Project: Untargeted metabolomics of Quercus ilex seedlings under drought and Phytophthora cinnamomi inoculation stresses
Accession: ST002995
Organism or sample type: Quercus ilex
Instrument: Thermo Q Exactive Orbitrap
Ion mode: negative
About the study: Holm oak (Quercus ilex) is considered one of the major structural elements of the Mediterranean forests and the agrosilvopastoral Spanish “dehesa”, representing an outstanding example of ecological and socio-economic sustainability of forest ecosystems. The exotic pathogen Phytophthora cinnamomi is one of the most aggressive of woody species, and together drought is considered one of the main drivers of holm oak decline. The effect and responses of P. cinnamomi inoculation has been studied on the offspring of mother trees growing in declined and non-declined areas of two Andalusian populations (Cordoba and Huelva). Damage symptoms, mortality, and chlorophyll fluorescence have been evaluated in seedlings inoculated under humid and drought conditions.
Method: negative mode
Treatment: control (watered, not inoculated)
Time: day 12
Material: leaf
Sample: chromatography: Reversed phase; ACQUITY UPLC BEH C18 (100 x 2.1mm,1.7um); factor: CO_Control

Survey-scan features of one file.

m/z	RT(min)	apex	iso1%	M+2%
499.1954	5.92	2.2e6	25	-
595.1693	5.92	1.2e6	39	-
847.2814	5.92	1.0e6	45	-
639.2055	5.92	9.8e5	38	-
581.1535	5.92	8.5e5	33	-
497.1661	5.92	8.4e5	34	-
435.2236	5.93	3.0e6	18	-
511.2393	5.93	2.3e6	26	-
695.5068	5.93	1.1e6	41	-
611.2551	5.93	3.2e6	33	8
434.2109	5.93	1.8e6	-	-
601.2498	5.93	1.1e6	31	-
443.1547	5.93	1.0e6	31	-
629.1142	5.94	5.0e6	33	8
607.2232	5.94	2.2e6	27	-
595.2602	5.94	2.2e6	-	-
383.1474	5.94	1.7e6	16	32
485.2026	5.94	1.4e6	24	-
465.1975	5.94	1.0e6	-	-
467.1196	5.94	9.7e5	24	-
539.2338	5.94	2.6e6	27	-
445.1479	5.94	2.0e6	20	-
589.2109	5.94	1.7e6	27	12
272.9991	5.94	1.2e6	-	-
743.1073	5.94	1.1e6	36	-
205.0116	5.94	1.1e6	-	-
473.1656	5.95	1.2e6	-	-
615.2265	5.95	8.4e5	-	-
547.2390	5.95	3.5e6	28	6
531.0539	5.96	1.1e6	23	-
593.2081	5.97	4.9e6	26	-
517.1897	5.97	4.6e6	25	-
713.0965	5.97	4.5e6	33	8
547.0701	5.97	3.4e6	27	-
547.1794	5.97	2.6e6	25	6
501.0649	5.97	1.7e6	22	-
563.1949	5.97	1.7e6	26	-
431.0615	5.97	1.3e6	20	-
697.0800	5.97	9.9e5	30	-
585.1776	5.97	9.0e5	21	-
372.2499	5.98	2.6e6	20	-
440.2374	5.98	1.6e6	24	-
661.1945	5.98	1.1e6	36	-
621.0855	5.98	1.1e6	-	-
567.2082	5.98	1.0e6	34	-
136.9912	5.98	8.8e5	-	-
569.1617	5.98	8.6e5	-	-
589.2301	5.98	1.9e6	39	-
403.1143	5.98	9.8e5	24	-
467.1769	5.99	2.2e6	21	-
625.2131	5.99	9.3e5	29	-
597.2760	6.00	4.2e6	31	7
603.2445	6.00	3.8e6	30	-
743.2341	6.00	2.0e6	43	13
361.1501	6.00	1.7e6	17	-
585.1573	6.00	1.0e6	36	-
130.9440	6.00	4.9e6	-	-
505.1694	6.00	1.6e6	21	-
443.1686	6.00	8.7e5	22	-
445.1689	6.01	8.8e6	19	-
521.1846	6.01	5.4e6	22	-
471.1657	6.01	3.9e6	31	-
537.1607	6.01	1.1e6	25	-
499.1805	6.01	4.8e6	26	-
583.1663	6.01	3.1e6	32	-
419.1345	6.01	2.5e6	22	-
533.1272	6.01	2.3e6	29	-
429.1527	6.01	1.4e6	17	-
405.1763	6.02	6.8e6	21	-
473.1298	6.02	5.5e6	24	4
499.2023	6.02	1.4e6	-	-
367.1524	6.02	1.1e6	23	29
387.0694	6.02	9.9e5	23	-
447.0931	6.02	9.5e5	26	-
212.9107	6.02	1.3e6	-	-
497.2239	6.03	1.3e6	25	-
525.2184	6.04	2.9e6	26	-
417.1400	6.04	2.6e6	20	-
471.1866	6.04	2.4e6	25	-
403.1606	6.04	2.2e6	27	-
539.1740	6.04	1.3e6	25	-
523.2034	6.04	1.2e6	30	-
435.1082	6.05	7.0e6	27	4
431.1920	6.05	5.1e6	22	-
591.1505	6.05	4.5e6	37	8
549.1009	6.05	3.5e6	33	7
537.2185	6.05	2.6e6	24	-
547.1792	6.05	2.2e6	21	-
563.1939	6.05	1.4e6	24	-
757.2133	6.05	8.6e5	35	-
523.2389	6.06	5.9e6	28	6
319.1394	6.06	4.4e6	17	4
511.2393	6.07	4.8e6	-	-
130.9439	6.07	4.7e6	-	-
518.1934	6.07	8.4e5	-	-
345.1550	6.07	6.3e6	20	3
519.1711	6.07	3.1e6	26	30
423.1505	6.07	2.9e6	24	-
579.2271	6.07	1.8e6	28	-
551.2129	6.07	9.9e5	33	-
